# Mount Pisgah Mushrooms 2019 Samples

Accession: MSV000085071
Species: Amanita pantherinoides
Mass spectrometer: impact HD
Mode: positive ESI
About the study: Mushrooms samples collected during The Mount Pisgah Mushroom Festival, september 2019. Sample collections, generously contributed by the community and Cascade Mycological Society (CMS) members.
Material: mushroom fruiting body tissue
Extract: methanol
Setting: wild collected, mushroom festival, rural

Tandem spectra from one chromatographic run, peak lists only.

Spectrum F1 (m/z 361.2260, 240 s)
361.2270 100
301.1673 67
359.2097 28
137.0697 17
95.0550 13
107.0581 12
159.0922 12
205.1042 11
119.0589 10
302.1713 10
149.0696 8
169.0793 8
133.0749 8
323.1469 8
283.1508 8
195.0972 8
173.1104 7
284.1616 7
255.1619 7
197.0728 6
163.0888 6
151.0906 6

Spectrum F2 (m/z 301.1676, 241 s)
137.0709 100
159.0939 92
119.0585 48
149.0724 40
301.1675 36
131.0594 28
177.1060 22
147.0564 22
145.0766 21
205.1033 21
105.0411 18
187.0911 18
135.0553 18
117.0430 17
157.0780 15
133.0749 14
283.1546 14
109.0370 12
91.0237 11
255.1589 11
143.0612 11
169.0788 11

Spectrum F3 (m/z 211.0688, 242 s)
211.0681 100
169.0544 83
193.0550 76
91.0234 15
185.0493 14
167.0374 13
84.9290 13
170.0564 10
165.0482 9
194.0561 8
93.0371 8
170.1676 7
79.0228 7
140.0212 6
181.0398 6
128.0360 5
80.9991 5
154.0508 5
84.9977 5
107.0210 5
192.0489 5
209.1172 5

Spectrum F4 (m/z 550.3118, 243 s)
184.0524 100
547.3052 25
548.3098 13
104.0785 11
550.3095 9
185.0572 8
124.9736 5
86.0650 4

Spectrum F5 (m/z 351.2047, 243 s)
349.1885 100
351.2065 39
105.0403 14
165.0302 14
265.0864 12
95.0552 10
253.1778 9
133.0767 9
157.0779 9
147.0975 8
131.0587 8
319.1772 8
149.1056 8
123.0890 8
193.0726 8
335.2040 8
213.1084 8
145.0779 7
159.0938 7
271.1944 7
119.0591 7
184.0534 7

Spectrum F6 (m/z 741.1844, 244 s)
147.0198 100
287.0434 28
184.0520 15
148.0242 9
165.0326 7
119.0219 6
288.0454 4

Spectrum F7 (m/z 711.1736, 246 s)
213.0212 100
425.1170 22
115.0111 13
214.0252 13
184.0535 11
426.1213 8
353.2191 8
383.2282 3
84.9963 3
147.0188 3

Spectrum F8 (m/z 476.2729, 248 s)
335.2474 100
336.2510 22
182.0372 14
81.0374 8
261.2068 8
121.0742 8
159.0933 7
131.0590 7
109.0725 7
95.0558 7
123.0903 7
304.2508 6
135.0912 6
147.0931 6
93.0386 6
161.1092 6
243.1942 6
173.1109 6
107.0567 6
163.1250 6
145.0777 5
184.0512 5

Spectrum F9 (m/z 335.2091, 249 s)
335.2088 100
317.1956 44
333.1946 24
95.0551 23
131.0596 23
173.1115 22
157.0771 21
93.0398 21
121.0746 18
315.1844 17
135.0900 14
275.1479 14
145.0771 13
185.1116 13
269.1760 12
159.0937 11
133.0751 11
147.0553 11
121.0385 11
105.0407 11
143.0613 11
82.0419 10

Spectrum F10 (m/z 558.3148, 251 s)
499.2397 100
373.2265 61
146.9575 57
375.2422 53
104.0787 25
500.2437 25
497.2245 20
558.3157 16
374.2291 14
376.2442 12
335.2480 12
86.0663 9
184.0541 7
498.2313 7
501.2448 6
556.3011 5
179.1235 4
383.2904 4
437.2032 3
367.2378 3

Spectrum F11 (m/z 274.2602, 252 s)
274.2602 100
256.2485 17
106.0579 8
88.0446 8
102.0619 3
230.2307 3
257.2522 2
70.0310 2
212.2197 2
107.0604 1
231.2339 1
105.0413 1

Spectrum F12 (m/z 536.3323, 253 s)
184.0529 100
518.3212 18
104.0781 18
185.0559 6
519.3236 6
534.3167 5
124.9735 4
86.0653 3

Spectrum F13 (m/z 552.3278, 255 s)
184.0528 100
104.0783 13
464.2364 11
185.0561 6
373.2285 3
518.3215 3

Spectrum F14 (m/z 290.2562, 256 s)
242.2320 100
290.2554 34
88.0446 20
243.2348 14
118.0585 6
272.2447 6
122.0534 4
147.0922 3

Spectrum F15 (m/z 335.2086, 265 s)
335.2093 100
333.1947 21
171.0949 14
133.0745 8
95.0551 8
203.0884 7
145.0768 7
107.0557 7
121.0733 7
173.1131 7
161.1070 6
131.0583 6
81.0368 6
217.1007 5
215.1272 5
175.0863 5
159.0930 5
143.0619 5
159.0593 5
271.1958 5
145.0246 4
109.0718 4

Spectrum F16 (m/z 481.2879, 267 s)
481.2879 100
479.2742 4
184.0524 1
81.0381 1
478.3212 1
109.0738 1
161.1092 1
193.0294 1
137.0354 1

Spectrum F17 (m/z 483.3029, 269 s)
483.3038 100
481.2864 39
128.0071 17
321.2313 11
308.2443 9
303.2201 8
480.2666 5
184.0525 5
258.2091 4
130.0235 4
109.0731 3
282.1065 3
393.1965 3
185.0772 3
304.2223 3
147.0904 2
161.0324 2
97.0365 2
466.2957 2
86.0650 2
394.1982 2
147.0549 2

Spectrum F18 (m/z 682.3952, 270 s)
184.0527 100
335.2079 20
367.2374 20
177.0333 12
185.0569 8
348.9960 6
259.0776 6
520.3366 5
682.3940 4
336.2119 4
368.2411 4
147.0200 4
137.0347 3
337.2623 3

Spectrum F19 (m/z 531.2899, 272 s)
119.0588 100
531.2923 80
437.1882 48
135.0553 23
529.2767 19
438.1882 16
184.0551 14
263.1139 10
105.0409 10
118.0596 9
133.0385 7
101.0309 6
159.0937 6
514.2563 6
122.0690 5
500.2358 5
145.0768 5
107.0572 5
173.0730 5
147.0391 5
415.2086 5
528.3553 4

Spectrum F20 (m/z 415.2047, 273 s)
119.0584 100
135.0552 16
107.0570 10
120.0619 10
91.0237 4

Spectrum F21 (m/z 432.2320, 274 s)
119.0583 100
135.0552 67
107.0568 25
120.0623 13
129.0284 8
136.0584 7
133.0395 6
91.0245 4
147.0405 4
111.0165 4
108.0598 3

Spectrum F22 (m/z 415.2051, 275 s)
119.0585 100
338.2581 34
107.0565 14
135.0550 14
339.2628 13
120.0611 12
250.2378 11
142.0239 10
265.2393 9
292.2516 9
298.2277 7
391.1403 5
184.0503 5
247.0336 4
409.1499 4
105.0423 4
133.0769 4
123.0905 4
161.1093 4
268.2468 4
109.0756 3
133.0393 3

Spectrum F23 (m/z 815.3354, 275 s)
815.3352 100
335.2081 45
499.3005 17
453.1704 12
336.2115 12
539.2079 12
367.1282 11
500.3008 10
281.0867 9
471.1814 7
625.2481 6
557.2200 6
501.3114 6
385.1393 5
711.2842 5
437.1899 5
184.0526 5
411.2079 4
481.2848 4
699.4868 4
483.3051 4
643.2645 4

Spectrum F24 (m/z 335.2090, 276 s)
335.2086 100
176.1223 27
109.0732 5
294.2301 4
177.1264 4
120.0558 4
95.0550 3
135.0915 2
107.0534 2
121.0732 2
177.1080 2
165.0682 2
159.0935 2
105.0414 2
276.2199 2
147.0567 2
91.0237 2
119.0575 2
268.0804 2
133.0772 2
287.1906 1
149.1084 1

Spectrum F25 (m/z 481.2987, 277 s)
188.0505 100
159.0694 72
239.0709 43
310.1700 39
479.2723 39
163.1262 38
252.1609 25
109.0726 24
107.0581 24
121.0739 23
301.1328 22
135.0916 21
81.0373 20
277.2067 19
105.0415 19
435.2891 19
407.2859 17
184.0528 16
133.0771 16
311.1690 15
146.0359 15

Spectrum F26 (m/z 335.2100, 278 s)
176.1223 100
335.2085 32
120.0534 17
177.1259 12
134.0701 8

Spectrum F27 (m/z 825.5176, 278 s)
505.3482 100
437.2840 100
383.2347 87
513.2792 74
559.3981 69
423.2677 63
335.2104 61
516.3038 44
277.2027 42
511.2642 41
545.3822 39
506.3508 35
514.2835 34
477.3163 32
627.4623 31
527.3704 30
560.4026 30
184.0532 26
438.2889 25
457.2278 23
384.2406 20
424.2733 17

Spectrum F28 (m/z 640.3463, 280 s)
337.2634 100
338.2669 24
220.0195 13
188.0712 5
331.1764 4
268.0438 4
339.2710 3

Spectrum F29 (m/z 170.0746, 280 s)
93.0266 100
170.0746 40
152.0380 17
92.0183 16
153.0451 8
168.0587 6
94.0302 5
154.0462 4

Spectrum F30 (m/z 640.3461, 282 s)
337.2636 100
338.2671 24
220.0190 14
188.0716 7
339.2739 6
349.2630 6
556.3013 4
333.1934 4
286.0549 4
